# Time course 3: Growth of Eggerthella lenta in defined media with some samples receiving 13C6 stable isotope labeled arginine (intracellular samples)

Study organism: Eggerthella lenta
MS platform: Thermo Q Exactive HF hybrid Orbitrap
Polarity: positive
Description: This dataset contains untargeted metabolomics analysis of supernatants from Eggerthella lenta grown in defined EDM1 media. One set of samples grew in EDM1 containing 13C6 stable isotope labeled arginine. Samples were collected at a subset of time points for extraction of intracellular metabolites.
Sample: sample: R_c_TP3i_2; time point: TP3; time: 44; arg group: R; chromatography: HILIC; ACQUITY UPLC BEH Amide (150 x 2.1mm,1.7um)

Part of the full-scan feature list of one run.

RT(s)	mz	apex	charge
261	182.9623	1.9e5	-
261	214.1241	1.0e5	-
261	74.0940	9.0e4	-
261	214.0539	7.5e4	-
261	183.0323	5.7e4	-
261	336.3114	4.1e4	-
261	126.1109	3.6e4	-
262	196.1802	2.1e5	-
262	237.2324	8.8e4	-
262	182.9390	6.3e4	-
262	233.1218	5.2e4	-
262	180.1501	3.4e4	-
262	214.0638	1.3e5	-
262	214.1194	1.3e5	-
262	140.9669	7.7e4	-
262	151.0966	5.4e4	-
262	99.9689	4.6e4	-
262	184.5399	3.9e4	-
262	186.9566	3.7e4	-
262	371.3160	3.6e4	-
263	214.1089	2.8e5	-
263	215.1054	9.7e4	-
264	214.1503	1.8e5	-
265	196.1523	9.7e4	-
265	104.1071	8.4e4	-
265	182.9415	6.4e4	-
265	536.7276	4.9e4	-
265	77.0390	5.5e5	-
265	141.9525	2.3e5	-
265	184.9895	1.0e5	-
265	187.9848	7.0e4	-
265	213.9753	4.6e4	-
265	88.0216	4.4e4	-
266	196.1561	7.9e4	-
266	99.0134	5.2e4	-
266	74.1086	4.1e4	-
266	100.9320	2.9e5	-
266	165.1025	1.1e5	-
266	60.0576	6.0e4	-
266	178.1595	5.3e4	-
266	214.2052	4.6e4	-
266	75.1025	3.4e4	-
267	61.0399	4.5e5	-
267	141.9295	4.2e4	-
267	337.1214	3.8e4	-
267	198.1959	8.6e4	-
267	306.9019	8.4e4	-
267	145.1054	6.3e4	-
267	294.8616	3.6e4	-
268	101.1074	2.3e5	-
268	441.7887	1.7e5	2
268	435.8202	7.5e4	-
268	70.9419	6.8e4	-
268	140.9667	6.6e4	-
268	214.1306	6.0e4	-
268	183.0008	5.9e4	-
268	363.7897	3.8e4	-
268	438.3793	3.7e4	-
269	214.0674	2.0e5	-
269	96.9611	1.6e5	-
269	111.0554	8.2e4	-
269	195.1858	8.1e4	-
269	214.0493	7.9e4	-
269	141.9695	6.7e4	-
269	144.9889	6.5e4	-
269	197.0015	5.7e4	-
269	208.1699	5.4e4	-
269	120.0557	4.8e4	-
269	227.1755	4.6e4	-
269	196.1805	2.2e5	-
269	182.9777	2.2e5	-
269	197.1685	8.6e4	-
269	214.1258	4.3e4	-
269	121.0876	3.7e4	-
269	139.9921	3.6e4	-
270	227.2198	4.9e4	-
270	142.0002	6.4e4	-
270	99.0135	5.1e4	-
272	214.0305	2.8e5	-
272	214.1507	2.1e5	-
272	196.1182	6.7e4	-
272	77.9989	5.5e4	-
272	214.1402	4.7e4	-
272	140.9668	6.2e4	-
272	182.1239	4.1e4	-
272	200.0745	3.8e4	-
273	196.1615	2.3e5	-
273	364.7978	1.6e5	-
273	214.0639	1.1e5	-
273	214.0580	1.1e5	-
273	181.1701	5.9e4	-
273	223.0544	5.8e4	-
273	432.8229	5.3e4	-
273	233.1218	5.2e4	-
273	316.7973	5.1e4	-
273	156.1385	4.1e4	-
273	146.0967	4.1e4	-
274	100.9321	3.2e5	-
274	286.8921	2.9e5	-
274	137.0003	2.5e5	-
274	96.9610	1.6e5	-
274	98.9693	1.6e5	-
274	143.9629	1.6e5	-
274	183.0305	7.5e4	-
274	196.2196	7.4e4	-
274	96.0445	7.4e4	-
274	219.0482	7.2e4	-
274	118.9429	7.0e4	-
274	144.9887	6.6e4	-
274	201.9763	5.7e4	-
274	300.2022	5.5e4	-
274	97.9727	5.5e4	-
274	127.0868	5.2e4	-
274	363.7899	5.1e4	-
274	198.1602	4.7e4	-
274	176.9599	3.9e4	-
274	200.1849	3.9e4	-
274	106.0500	3.9e4	-
274	196.9433	3.6e4	-
274	125.0711	3.0e5	-
274	198.1960	1.0e5	-
274	198.1744	7.9e4	-
274	197.0013	7.6e4	-
274	231.1302	6.2e4	-
274	304.9024	6.0e4	-
274	110.0602	5.1e4	-
274	462.1463	4.6e4	-
274	161.9735	4.3e4	-
274	186.9566	4.1e4	-
274	197.9800	4.0e4	-
274	144.9626	3.7e4	-
275	60.0574	5.6e4	-
275	196.1878	5.5e4	-
275	97.9325	4.3e4	-
275	214.1285	7.3e4	-
275	80.0496	3.9e4	-
277	113.0710	6.9e4	-
277	309.8955	6.6e4	-
277	407.8235	6.4e4	-
277	290.2691	5.3e4	-
277	314.0146	4.3e4	-
277	192.1599	2.7e5	-
277	98.9614	2.2e5	-
277	182.9977	9.9e4	-
277	140.9668	7.1e4	-
277	135.1018	4.5e4	-
277	336.8033	4.2e4	-
277	165.1139	4.1e4	-
278	217.0980	7.6e4	-
278	371.3160	3.8e4	-
278	214.0673	2.2e5	-
278	183.0015	6.9e4	-
278	78.0422	5.1e4	-
278	434.8218	5.0e4	-
278	137.9985	4.9e4	-
279	214.0705	3.8e5	-
279	214.0335	3.1e5	-
279	182.9929	2.5e5	-
279	214.1124	2.0e5	-
279	105.0700	1.6e5	-
279	392.7927	1.6e5	-
279	141.9482	1.1e5	-
279	197.1683	1.1e5	-
279	244.8670	1.1e5	-
279	169.9774	6.9e4	-
279	60.0574	6.8e4	-
279	74.0998	5.2e4	-
279	114.9352	4.2e4	-
279	200.0747	3.9e4	-
279	302.3056	3.7e4	-
279	165.1390	3.5e4	-
279	130.1592	4.1e5	1
279	214.1157	1.7e5	-
279	538.7235	1.4e5	-
279	196.1526	1.0e5	-
279	111.9846	7.7e4	-
279	71.9711	5.1e4	-
279	226.0133	4.9e4	-
280	111.9685	2.6e5	-
280	274.2743	2.1e5	1
280	129.9587	1.9e5	-
280	400.8224	3.9e4	-
280	206.0668	3.8e4	-
280	186.9566	3.5e4	-
281	141.9524	2.7e5	-
281	248.8629	6.3e4	-
281	208.1699	5.2e4	-
282	141.9913	5.8e4	-
282	140.1266	5.2e4	-
282	97.9730	4.4e4	-
282	88.9685	4.0e4	-
282	141.9653	2.7e5	-
282	96.9720	2.0e5	-
282	214.1503	2.0e5	-
282	405.8245	8.9e4	-
282	99.5123	8.5e4	-
282	60.0576	8.1e4	-
282	214.1226	8.0e4	-
282	366.7983	7.7e4	-
282	224.9885	7.2e4	-
